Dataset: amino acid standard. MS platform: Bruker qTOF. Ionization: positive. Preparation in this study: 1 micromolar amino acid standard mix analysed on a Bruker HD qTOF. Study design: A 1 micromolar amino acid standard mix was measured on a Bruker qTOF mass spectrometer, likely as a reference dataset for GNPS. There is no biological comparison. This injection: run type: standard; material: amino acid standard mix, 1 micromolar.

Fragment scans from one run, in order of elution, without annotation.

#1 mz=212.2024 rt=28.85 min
177.1672 100
121.1033 84
195.1253 45
133.0883 34
195.0199 28
135.1191 26
167.0257 24
107.0874 24
137.1348 23
179.0260 22
109.1035 19
149.0619 15
166.9892 14
149.0149 13
181.0065 13
177.1261 12
153.0096 11
180.0300 10
183.0211 10
177.0104 9
197.0357 9
139.1145 9
178.1715 9
150.0661 9
113.0988 8
134.9987 8
165.0083 8
149.1349 7
105.0346 7
198.9979 7
151.1005 6
163.0421 5
167.0839 5
116.9874 5
198.0370 5
184.9995 5

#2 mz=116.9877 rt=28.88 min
100.1141 100
100.0777 31
115.0558 18
101.0610 5
99.0455 4
100.9938 3

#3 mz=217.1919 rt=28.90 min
111.1188 100
129.0715 25
183.1049 23
129.1298 23
202.9926 19
173.0840 18
184.9826 15
155.0727 15
169.0902 11
111.0464 11
151.0782 11
125.0991 9
123.0827 8
112.1220 7
175.1216 7
147.0720 6
125.0629 6
170.9800 5
149.1343 5
165.0952 5
140.9898 5
167.1462 5
138.9766 5
188.9726 5
175.0299 5
201.1140 5
109.1030 5
139.1141 4
155.1093 4
141.0933 4
137.0975 4
203.1324 3
167.0279 3
144.0809 3
157.0859 3
107.0878 3

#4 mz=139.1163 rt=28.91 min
121.0417 100
139.1142 45
121.1027 10
122.0457 5

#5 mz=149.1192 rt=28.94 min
131.0506 100
132.1036 63
105.0358 45
103.0570 26
116.0730 25
121.1040 20
131.0865 18
115.0420 15
105.0722 14
134.9986 13
115.0766 13
116.9880 13
121.0304 12
107.0757 12
132.0802 12
132.0579 12
133.0682 11
117.0589 10
113.0633 9
98.9776 8
123.0837 8
122.0992 8
130.0560 8
121.0675 7
114.0610 7
114.0959 6
130.0846 6
106.0667 5
133.0304 5
108.0818 5
122.0648 5
119.0868 4
130.1227 4
138.9952 4
112.0296 4
116.1061 3

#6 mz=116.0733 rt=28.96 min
116.0727 100
99.0491 1
97.0706 1
100.0746 1
100.1161 1

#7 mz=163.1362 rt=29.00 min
149.0319 100
145.0678 84
105.0353 75
121.0666 70
117.0713 68
122.0980 34
129.0576 28
132.0829 26
130.0666 25
131.0211 22
147.0455 22
120.1046 20
127.0784 19
115.0551 19
147.0663 18
150.0337 17
144.0684 14
146.0701 14
135.0469 14
115.0415 13
134.0692 11
115.0749 11
116.0721 10
107.0746 10
119.0881 9
111.0460 9
145.0385 8
106.0679 8
145.1203 8
111.1187 8
122.0700 8
98.9780 8
120.0879 8
135.0830 7
131.0686 7
133.0318 7

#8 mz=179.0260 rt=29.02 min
179.0269 100
165.0106 66
105.0357 51
163.0788 49
151.0299 38
165.0413 37
151.0441 28
119.0876 27
161.0319 27
161.0968 25
161.0602 20
161.1352 19
129.0565 18
163.1358 16
169.0423 15
121.0682 15
115.0773 12
133.0336 11
111.0464 10
133.0215 10
143.0727 10
146.9989 10
166.0086 10
133.0678 8
164.0499 7
147.0179 7
160.9633 7
147.0445 7
117.0721 6
145.0661 6
147.9941 6
147.0807 6
120.0866 6
133.1029 5
135.1185 5
162.0984 5

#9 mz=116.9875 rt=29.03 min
100.1135 100
100.0780 33
115.0562 15
99.0458 8
101.0593 5

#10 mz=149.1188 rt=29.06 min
131.0517 100
132.1039 71
105.0356 42
116.0720 32
103.0566 24
134.9990 23
115.0415 22
121.1030 22
131.0870 18
105.0708 16
133.0677 16
116.9880 14
132.0841 14
115.0771 12
117.0755 12
132.0572 11
107.0783 11
121.0667 10
121.0294 9
130.0882 8
106.0678 7
113.0621 7
130.0543 6
114.0941 6
122.0662 6
114.0618 6
131.0257 5
138.9949 4
98.9800 4
106.0888 4
115.0105 4
120.0841 4
119.0859 4
133.0293 4
122.1005 4
123.0802 4

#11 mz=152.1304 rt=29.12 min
134.9988 100
135.1041 74
116.9880 68
138.9941 41
135.0467 33
120.9826 31
109.0670 26
107.0874 21
117.0933 20
138.0337 17
139.0287 16
133.1036 16
137.0322 14
105.0719 13
120.0463 13
119.0205 13
109.1031 12
120.0231 12
121.0411 11
102.9723 9
123.0836 8
121.0244 8
101.0093 6
123.1184 5
111.0831 4
117.0721 4
136.1067 4
102.0120 4
98.9771 4
103.0073 4
110.0691 4
136.0788 4
125.0624 3
108.0914 3
134.0625 3

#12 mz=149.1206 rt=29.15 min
131.0516 100
132.1040 66
105.0357 47
116.0725 32
103.0554 21
115.0414 19
134.9996 18
116.9888 18
121.1025 16
114.0940 14
132.0806 14
107.0752 12
121.0298 12
133.0660 12
105.0725 11
98.9762 11
121.0677 11
115.0772 11
132.0532 10
113.0629 9
130.0889 9
122.0987 9
117.0567 9
123.0836 8
131.0227 8
117.0707 7
133.0849 6
114.0593 6
106.0392 5
130.0526 5
138.9953 5
104.0594 4
113.0981 4
119.0874 4
106.0846 4
133.0314 4
